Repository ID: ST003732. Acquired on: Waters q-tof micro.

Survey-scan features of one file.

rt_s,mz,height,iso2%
555,952.893,1.4e3,-
556,1011.872,6.3e3,30
556,430.912,1.5e3,-
556,1005.955,2.2e3,-
556,969.882,5.5e3,25
556,985.857,4.0e3,34
556,1056.992,2.2e3,-
557,1006.963,1.5e3,-
557,1016.995,1.4e3,-
557,1056.977,1.6e3,-
558,1147.026,1.7e3,-
558,1042.975,1.4e3,-
558,1030.971,2.4e3,-
558,995.881,1.5e3,-
560,1004.958,2.4e3,-
560,948.926,2.1e3,-
560,953.887,1.8e3,-
561,1128.996,1.6e3,-
561,1150.055,3.1e3,-
561,664.475,1.7e3,-
561,1102.982,2.6e3,-
561,978.937,2.0e3,-
561,1075.958,6.0e3,-
561,1091.934,4.3e3,-
561,1117.950,3.1e3,-
562,1097.020,8.7e3,-
562,1123.036,5.0e3,41
562,1112.031,1.9e3,-
562,1143.965,1.8e3,-
562,1175.074,1.7e3,-
562,1077.963,2.3e3,-
562,1098.024,6.5e3,17
562,1144.962,1.4e3,-
563,1065.919,5.6e3,37
563,1087.021,1.8e3,-
563,362.927,1.5e3,-
563,1049.944,6.5e3,30
563,1047.998,1.9e3,-
564,1039.907,3.1e3,26
564,1023.932,4.7e3,-
564,834.801,2.2e3,-
564,869.810,1.5e3,-
564,895.825,2.4e3,-
564,371.358,2.3e3,-
564,301.142,1.9e3,-
565,933.785,8.1e3,36
565,860.825,6.0e3,22
565,891.795,4.8e3,28
565,917.811,9.6e3,22
565,907.771,5.2e3,37
565,1149.053,4.3e3,-
565,834.809,2.2e3,22
565,1175.069,2.0e3,40
565,889.863,1.9e3,-
565,896.828,1.5e3,-
565,943.826,4.0e3,28
565,808.792,3.3e3,-
566,992.960,9.1e3,28
566,959.799,3.6e3,-
566,997.913,2.8e3,-
566,1085.025,3.2e3,-
566,809.795,2.1e3,-
566,961.819,1.8e3,-
566,1013.888,1.8e3,-
567,1060.005,3.2e3,-
567,1059.007,4.0e3,38
567,1045.007,1.4e3,-
568,722.509,2.2e3,-
568,1032.989,2.0e3,-
568,926.873,1.7e3,31
569,900.853,1.4e3,-
570,1106.008,2.6e3,-
570,1125.057,6.8e3,-
570,1120.974,4.5e3,-
570,1130.009,2.6e3,-
570,1146.983,2.2e3,-
570,1103.995,6.7e3,-
570,1152.073,2.5e3,-
571,1119.971,5.5e3,-
571,1121.971,2.6e3,-
571,1104.998,5.6e3,-
571,950.949,1.6e3,-
571,326.379,1.5e3,-
571,1145.984,2.1e3,-
571,1077.980,9.0e3,31
572,1114.043,2.3e3,31
572,1093.954,7.2e3,39
572,721.507,3.8e3,-
572,1140.075,1.7e3,-
573,1051.962,4.3e3,-
573,1047.007,1.1e4,-
573,362.927,1.8e3,-
573,1067.938,3.7e3,-
573,1048.012,9.0e3,-
574,239.149,1.4e3,-
574,1177.081,2.1e3,-
574,1068.954,1.8e3,-
574,962.823,1.7e3,22
574,935.802,3.2e3,-
574,301.147,1.6e3,-
575,1115.069,1.4e3,-
575,919.827,3.3e3,-
575,961.815,2.9e3,-
575,1020.995,4.2e3,30
575,909.787,3.0e3,-
575,945.842,2.7e3,-
575,1113.054,2.4e3,-
575,936.799,2.0e3,-
575,868.800,1.4e3,-
575,862.842,7.7e3,24
575,942.902,3.3e3,-
575,893.816,3.3e3,23
576,966.902,5.8e3,32
576,893.808,3.6e3,21
576,883.767,1.9e3,-
576,946.862,1.6e3,-
576,722.525,1.5e3,-
576,867.791,1.5e3,-
576,1087.039,4.2e3,-
576,890.843,1.5e3,-
576,836.824,6.4e3,-
576,857.756,2.5e3,22
577,1062.022,2.1e3,-
577,1061.025,1.9e3,-
577,838.831,1.5e3,-
577,842.787,1.6e3,-
577,1158.043,1.4e3,-
578,1134.046,1.7e3,-
579,1153.086,3.1e3,80
579,1149.995,1.4e3,-
579,1132.027,5.2e3,36
579,1148.001,4.0e3,-
580,1106.011,7.7e3,29
580,1142.071,2.0e3,-
581,1121.982,5.1e3,36
581,722.511,2.0e3,-
581,1079.993,4.2e3,25
581,1075.039,1.0e4,33
582,1095.968,3.3e3,37
582,326.380,1.8e3,-
584,1116.076,1.4e3,-
584,1049.025,1.6e3,36
584,943.900,1.5e3,-
584,1059.043,1.8e3,-
584,1115.071,1.5e3,-
585,911.802,2.9e3,-
585,968.921,2.2e3,-
585,896.838,1.9e3,-
585,890.872,9.3e3,27
585,942.898,2.7e3,-
585,943.913,2.0e3,15
585,1060.043,1.7e3,-
585,916.888,4.3e3,28
585,895.828,2.6e3,-
585,362.928,1.6e3,-
586,664.458,2.6e3,-
586,301.143,1.7e3,-
586,869.808,3.6e3,18
586,339.344,1.4e3,-
586,1161.059,1.5e3,-
586,885.783,4.3e3,30
586,1033.027,3.2e3,25
587,1037.980,1.4e3,-
587,1155.102,4.8e3,43
588,1160.065,2.0e3,-
588,1151.002,1.4e3,-
588,1134.041,3.2e3,-
588,1150.014,2.1e3,-
588,1129.085,6.8e3,37
588,722.510,2.3e3,-
589,1108.017,2.1e3,33
589,1123.998,2.0e3,-
589,1103.069,4.9e3,36
593,1087.071,1.4e3,-
593,722.513,2.1e3,-
593,301.137,1.4e3,-
593,939.826,1.5e3,-
594,919.900,2.5e3,-
594,918.890,2.2e3,-
594,722.502,2.0e3,-
595,1061.060,2.7e3,23
595,1062.049,1.4e3,27
596,892.884,9.0e3,20
596,913.815,3.4e3,-
596,897.840,2.1e3,-
596,914.811,2.7e3,-
596,1158.112,1.7e3,-
596,1157.123,1.9e3,-
596,722.511,1.8e3,-
597,1131.100,1.7e3,-
